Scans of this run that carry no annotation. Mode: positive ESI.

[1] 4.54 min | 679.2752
strong (>30%): 359.1151 377.1257 679.2755
medium (5-30%): 179.1061 237.0791 255.0896 378.1292 400.1416
weak (<5%): 395.1363 539.2298

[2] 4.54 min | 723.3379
strong (>30%): 237.0791 359.1151 377.1257 583.2922 723.3383
medium (5-30%): 255.0896 400.1416 403.1726 421.1883 443.2453

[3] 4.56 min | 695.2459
strong (>30%): 267.0307 375.0876 393.0982 695.2484
medium (5-30%): 235.0402 329.0823 357.0772 376.0909 394.1015 416.1140

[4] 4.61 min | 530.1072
strong (>30%): 530.1068
medium (5-30%): 244.0597 272.0546
weak (<5%): 259.0595 273.0587 391.2077 457.0898 466.0899 484.1011 512.0807

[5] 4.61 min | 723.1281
strong (>30%): 344.0575 362.0681
medium (5-30%): 270.0751 298.0724 302.0470 345.0607 363.0711
weak (<5%): 271.0822 401.1919 402.1952

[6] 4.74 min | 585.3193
strong (>30%): 165.0878 177.0877 195.0983 207.0982
medium (5-30%): 253.1398 271.1503 283.1503 301.1608
weak (<5%): 241.1399 289.1607

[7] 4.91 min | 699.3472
strong (>30%): 261.1062 337.1583 369.1842 607.3013
medium (5-30%): 293.1323 325.1584 575.2748 608.3037 639.3262 651.3257

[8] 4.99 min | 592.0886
strong (>30%): 219.0281 261.0386 314.0469 358.0366 376.0470 574.0762
medium (5-30%): 195.0283 217.0489 312.0314 332.0576

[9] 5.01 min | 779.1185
strong (>30%): 341.0278 423.0695
medium (5-30%): 151.0385 273.0386 315.0486 342.0312 397.0897 419.2387 424.0728 465.0797

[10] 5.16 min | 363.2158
strong (>30%): 81.0697 107.0853 109.1009 119.0852 123.0437 327.1944 345.2045 363.2132
medium (5-30%): 147.1164 187.1478

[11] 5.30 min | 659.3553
strong (>30%): 177.0878 207.0983 283.1504
medium (5-30%): 163.0721 239.1244 253.1399 269.1348 301.1609 337.1583
weak (<5%): 208.1016

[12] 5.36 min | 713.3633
strong (>30%): 337.1584 369.1842 651.3273
medium (5-30%): 177.0878 207.0984 261.1060 338.1607 413.2104 652.3312 683.3526

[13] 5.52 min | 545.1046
strong (>30%): 259.0593 271.0592 287.0537 545.1072
medium (5-30%): 243.0646 260.0626 272.0661 273.0388 273.0746 275.0539

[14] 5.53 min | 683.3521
strong (>30%): 337.1581
medium (5-30%): 338.1609 369.1841 683.3523

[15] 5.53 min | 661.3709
strong (>30%): 177.0877 207.0983 283.1503
medium (5-30%): 269.1347 282.0751 284.1533 301.1608 315.1764
weak (<5%): 208.1015 253.1398

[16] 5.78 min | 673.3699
strong (>30%): 177.0878 207.0983 283.1504
medium (5-30%): 253.1401 301.1608
weak (<5%): 178.0918 208.1016 284.1532 329.1918 377.2129

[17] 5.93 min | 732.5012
strong (>30%): 60.0445 318.2992
medium (5-30%): 282.2782 300.2888 319.3026
weak (<5%): 95.0853 207.0982 264.2679 270.2784 301.2917

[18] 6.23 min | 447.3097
strong (>30%): 85.0646 113.0594 214.1068 269.1893 411.2879 429.2985 447.3144
medium (5-30%): 251.1788 281.2259 299.2361

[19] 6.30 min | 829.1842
strong (>30%): 308.0907 334.0697 370.0907
medium (5-30%): 280.0959 306.0751 324.0856 350.0645 352.0802 458.0847 486.0796

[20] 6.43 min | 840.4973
strong (>30%): 452.2755
medium (5-30%): 236.0886 411.2124 434.2643 453.2786
weak (<5%): 257.1863

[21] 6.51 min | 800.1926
strong (>30%): 506.1219 507.1255 524.1324
medium (5-30%): 463.1029 508.1002 509.1075 525.1355 764.1707 765.1743 782.1801

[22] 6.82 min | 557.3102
strong (>30%): 259.0593 515.2961
medium (5-30%): 260.0630 312.2884 516.2997 521.1431 539.1580
weak (<5%): 81.0697 123.1162 255.2312

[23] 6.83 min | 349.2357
strong (>30%): 349.2340
medium (5-30%): 81.0696 95.0852 109.1009 121.1008 123.0437 141.0542 221.1162 313.2148 331.2258

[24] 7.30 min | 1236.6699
strong (>30%): 394.1669 412.1777 435.1935 749.3790 793.4053
medium (5-30%): 413.1810 430.1883 750.3820 794.4084 837.4308

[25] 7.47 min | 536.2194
strong (>30%): 410.1402 454.1664
medium (5-30%): 307.2623 325.2730 408.1244 411.1434 451.1667 455.1697 472.1779 495.1930

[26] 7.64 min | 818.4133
strong (>30%): 419.1741
medium (5-30%): 420.1779 577.2829 621.3086
weak (<5%): 363.1108 578.2870 622.3124

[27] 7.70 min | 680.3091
strong (>30%): 412.1557 465.1304 609.2592
medium (5-30%): 364.0707 421.1411 438.1434 466.1332 610.2629 637.2902 680.3015

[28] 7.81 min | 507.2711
strong (>30%): 507.2692
medium (5-30%): 467.3114
weak (<5%): 70.0621 322.2369 359.1807 423.3213 427.3373 447.2849 465.2962 466.3000

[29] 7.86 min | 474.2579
strong (>30%): 474.2576
medium (5-30%): 62.9818 190.0834 229.0680 241.0679 273.0577 430.2313 456.2471
weak (<5%): 173.0056 404.2161

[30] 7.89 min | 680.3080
strong (>30%): 412.1557 465.1303 609.2593 680.3044
medium (5-30%): 421.1405 438.1430 440.1872 466.1321 610.2623 637.2907

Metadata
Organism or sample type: Alternaria
Acquired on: Q Exactive
Study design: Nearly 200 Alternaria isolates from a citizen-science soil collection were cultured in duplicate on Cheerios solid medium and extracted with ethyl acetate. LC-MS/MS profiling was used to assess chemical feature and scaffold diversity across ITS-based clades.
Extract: ethyl acetate
Method: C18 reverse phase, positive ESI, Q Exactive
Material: fungal culture extract
Time: 3 weeks
Dataset: Chemical and Genetic Fungal Diversity
Keywords: LCMS, ALTERNARIA
MassIVE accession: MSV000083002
